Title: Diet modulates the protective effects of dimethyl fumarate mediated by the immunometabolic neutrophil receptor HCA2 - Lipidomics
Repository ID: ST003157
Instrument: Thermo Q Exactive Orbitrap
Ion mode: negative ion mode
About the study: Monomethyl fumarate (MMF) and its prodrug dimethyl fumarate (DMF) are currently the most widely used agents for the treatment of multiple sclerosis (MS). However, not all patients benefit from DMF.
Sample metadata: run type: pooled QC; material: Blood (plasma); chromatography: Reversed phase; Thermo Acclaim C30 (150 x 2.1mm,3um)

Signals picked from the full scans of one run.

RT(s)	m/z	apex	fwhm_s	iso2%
2201	742.4889	2.0e5	138	-
2201	352.8536	1.9e5	13	-
2201	571.8499	1.8e5	13	-
2201	366.8691	1.6e5	11	-
2201	557.8342	1.4e5	12	-
2201	585.8655	1.2e5	11	-
2201	420.8412	1.1e5	24	-
2201	715.4603	1.1e5	406	-
2201	798.5513	8.6e4	341	-
2201	366.9055	8.0e4	19	-
2201	711.8396	7.8e4	409	-
2201	619.7721	6.8e4	13	-
2201	670.7310	6.8e4	11	-
2201	672.4118	6.4e4	4	-
2201	488.8288	6.2e4	14	-
2201	553.8396	6.2e4	14	-
2201	725.8532	5.4e4	90	-
2201	575.8641	4.7e4	439	-
2201	589.8795	4.6e4	82	-
2201	581.8713	4.0e4	185	-
2201	556.8165	3.9e4	81	-
2201	707.8212	3.4e4	8	-
2201	1340.7470	3.2e4	7	-
2203	534.9266	3.7e5	894	-
2203	452.9229	3.7e5	10	-
2203	1010.8395	3.7e5	8	-
2203	1078.8267	3.4e5	8	-
2203	1200.7861	3.1e5	8	-
2203	1214.8014	3.1e5	8	-
2203	1146.8141	3.1e5	8	-
2203	969.8377	2.6e5	8	-
2203	1105.8117	2.5e5	11	-
2203	1350.7755	2.4e5	8	-
2203	1030.8175	2.4e5	8	-
2203	1404.7464	2.3e5	8	-
2203	962.8293	2.2e5	8	-
2203	1336.7615	2.2e5	8	-
2203	826.8548	2.1e5	8	-
2203	1268.7723	2.1e5	8	24
2203	1003.8313	2.0e5	7	-
2203	1418.7629	1.9e5	8	-
2203	935.8434	1.9e5	8	-
2203	758.8665	1.8e5	8	-
2203	867.8570	1.8e5	11	-
2203	458.0010	1.7e5	10	-
2203	1282.7882	1.7e5	8	-
2203	383.9820	1.7e5	10	-
2203	1207.7945	1.7e5	7	-
2203	1037.8256	1.7e5	8	-
2203	1098.8043	1.7e5	8	-
2203	901.8497	1.7e5	9	-
2203	894.8422	1.7e5	11	-
2203	799.8689	1.6e5	8	-
2203	384.9352	1.6e5	11	-
2203	1486.7499	1.6e5	6	-
2203	1472.7356	1.5e5	10	-
2203	1071.8191	1.5e5	8	-
2203	820.8931	1.4e5	10	-
2203	1166.7927	1.3e5	7	-
2203	1112.8213	1.3e5	7	-
2203	1173.8040	1.3e5	8	-
2203	1343.7679	1.3e5	8	-
2203	765.8743	1.2e5	10	-
2203	1241.7867	1.2e5	7	-
2203	956.8689	1.2e5	9	-
2203	1309.7705	1.2e5	8	-
2203	532.0199	1.2e5	13	-
2203	616.9292	1.2e5	9	-
2203	833.8631	1.1e5	8	-
2203	551.7847	1.1e5	8	-
2203	690.8797	1.1e5	8	-
2203	1044.8352	1.0e5	7	-
2203	1554.7356	1.0e5	8	-
2203	684.9175	1.0e5	106	-
2203	1540.7193	9.9e4	13	-
2203	888.8812	9.8e4	11	-
2203	1031.3149	9.8e4	6	-
2203	1275.7802	9.8e4	8	-
2203	840.8695	9.7e4	11	-
2203	976.8456	9.6e4	8	-
2203	1099.3031	9.6e4	6	-
2203	752.9055	9.4e4	891	-
2203	1004.3314	9.2e4	11	-
2203	1024.8555	9.0e4	23	-
2203	1248.7946	8.5e4	7	-
2203	606.0391	8.4e4	13	-
2203	929.3367	8.3e4	11	-
2203	537.7685	8.1e4	8	-
2203	731.8816	7.7e4	9	-
2203	1092.8425	7.5e4	11	-
2203	567.8553	7.4e4	12	-
2203	697.8884	7.3e4	14	-
2203	500.7849	7.0e4	89	-
2203	1384.7708	6.9e4	14	-
2203	605.7564	6.9e4	9	-
2203	772.8827	6.6e4	10	-
2203	970.3375	6.6e4	9	-
2203	1174.7914	6.5e4	10	-
2203	1160.8305	6.4e4	10	-
2203	548.9417	6.1e4	11	-
2203	1228.8155	6.0e4	8	-
2203	1608.7117	6.0e4	6	-
2203	963.3283	6.0e4	10	-
2203	687.7600	5.5e4	14	-
2203	1370.7563	5.4e4	9	-
2203	1296.8039	5.3e4	13	-
2203	1256.7893	4.1e4	14	-
2203	435.8944	3.7e4	14	-
2203	553.8036	3.5e4	9	-
2203	1364.7880	3.5e4	18	-
2203	1365.9756	2.9e4	14	-
2203	1265.9833	2.8e4	48	-
2206	351.0122	3.5e5	7	-
2206	316.9475	1.3e5	13	-
2206	668.8423	4.5e4	14	-
2206	1432.7668	4.5e4	9	-
2206	672.8602	4.4e4	13	-
2208	762.8503	2.3e5	5	-
2208	694.8627	2.1e5	5	-
2208	626.8755	2.1e5	5	-
2208	830.8381	2.0e5	5	-
2208	898.8262	1.7e5	5	-
2208	558.8873	1.3e5	5	-
2208	966.8135	1.2e5	5	-
2208	912.8429	1.1e5	5	-
2208	492.9157	9.7e4	11	-
2208	844.8553	9.6e4	5	-
2208	1034.8003	9.0e4	5	-
2208	766.8614	8.5e4	14	-
2208	560.9034	8.3e4	10	-
2208	834.8497	6.7e4	17	-
2208	1102.7891	6.5e4	5	-
2208	850.9030	5.8e4	11	-
2208	970.8238	4.9e4	7	-
2208	894.9136	4.9e4	6	-
2208	918.8902	4.8e4	14	-
2208	1116.8021	4.2e4	6	-
2208	986.8747	2.8e4	7	-
2210	984.8424	3.2e4	7	-
2211	630.8871	6.8e4	15	-
2211	1091.8603	4.9e4	10	-
2211	1065.8631	4.7e4	7	-
2211	1159.8508	4.6e4	7	-
2211	848.8663	4.1e4	6	-
2211	1133.8507	4.1e4	9	-
2211	780.8782	3.9e4	7	-
2211	712.8911	2.8e4	9	-
2212	1023.8741	5.6e4	5	-
2212	683.9348	5.1e4	15	-
2212	615.9468	4.9e4	18	-
2212	751.9222	4.9e4	12	-
2212	887.8985	4.9e4	9	-
2212	955.8859	4.7e4	12	-
2212	819.9102	4.6e4	12	-
2212	997.8747	3.5e4	7	-
2212	1227.8351	3.0e4	7	-
2212	861.8986	2.7e4	5	-
2214	547.9593	5.3e4	24	-
2214	344.0058	3.6e4	21	-
2217	469.7828	1.3e5	6	-
2217	483.7986	1.3e5	6	-
2217	674.7278	6.5e4	6	-
2217	497.8144	5.6e4	6	-
2217	688.7434	4.5e4	6	-
2217	660.7123	4.5e4	4	-
2217	498.7866	4.2e4	6	-
2217	670.7337	4.1e4	6	-
2217	465.7884	4.0e4	6	-
2217	479.8043	3.8e4	6	-
2217	413.7929	3.7e4	6	-
2217	512.8019	3.3e4	6	-
2217	656.7181	3.0e4	6	-
2217	483.8348	2.7e4	4	-
2217	481.8035	2.7e4	6	-
2260	469.7832	7.0e4	7	-
2260	483.7990	6.5e4	7	-
2260	352.8549	3.9e4	7	-
2260	500.7869	3.4e4	8	-
2260	366.8706	3.3e4	7	-
